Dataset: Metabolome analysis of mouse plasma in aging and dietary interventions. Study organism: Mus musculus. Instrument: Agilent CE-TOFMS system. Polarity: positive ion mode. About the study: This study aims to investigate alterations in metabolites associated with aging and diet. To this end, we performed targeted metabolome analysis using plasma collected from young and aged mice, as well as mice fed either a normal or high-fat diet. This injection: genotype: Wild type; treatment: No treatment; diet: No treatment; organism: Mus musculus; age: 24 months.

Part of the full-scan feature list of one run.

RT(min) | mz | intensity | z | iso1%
33.37 | 66.230 | 8.5e3 | - | -
33.37 | 67.002 | 3.4e3 | - | -
33.37 | 64.019 | 3.0e3 | - | -
33.38 | 66.249 | 7.3e3 | - | -
33.38 | 67.417 | 2.3e3 | - | -
33.40 | 67.185 | 3.2e3 | - | -
33.41 | 297.245 | 2.8e3 | - | -
33.44 | 66.329 | 6.5e3 | - | -
33.44 | 487.366 | 2.7e3 | - | -
33.45 | 66.181 | 1.2e4 | - | -
33.46 | 129.029 | 1.0e4 | - | -
33.46 | 66.540 | 5.0e3 | - | -
33.47 | 311.260 | 4.3e3 | - | -
33.47 | 107.069 | 3.2e3 | - | -
33.48 | 93.050 | 3.1e3 | - | -
33.48 | 87.080 | 2.8e3 | - | -
33.49 | 83.149 | 2.6e3 | - | -
33.50 | 101.009 | 2.5e3 | - | -
33.51 | 65.902 | 1.0e4 | - | -
33.51 | 385.290 | 2.4e3 | - | -
33.51 | 297.245 | 2.4e3 | - | -
33.54 | 97.171 | 5.9e3 | - | -
33.54 | 66.841 | 3.7e3 | - | -
33.55 | 66.935 | 3.4e3 | - | -
33.55 | 66.992 | 3.1e3 | - | -
33.57 | 129.033 | 1.0e4 | - | -
33.57 | 251.073 | 3.0e3 | - | -
33.58 | 68.021 | 4.1e3 | - | -
33.58 | 64.017 | 2.8e3 | - | -
33.59 | 67.517 | 2.3e3 | - | -
33.60 | 66.705 | 4.2e3 | - | -
33.63 | 165.008 | 2.9e3 | - | -
33.65 | 66.794 | 3.6e3 | - | -
33.65 | 197.229 | 2.3e3 | - | -
33.68 | 129.029 | 1.1e4 | - | -
33.70 | 97.203 | 2.3e3 | - | -
33.71 | 66.418 | 5.7e3 | - | -
33.71 | 66.554 | 4.8e3 | - | -
33.71 | 182.032 | 3.1e3 | - | -
33.71 | 223.102 | 2.3e3 | - | -
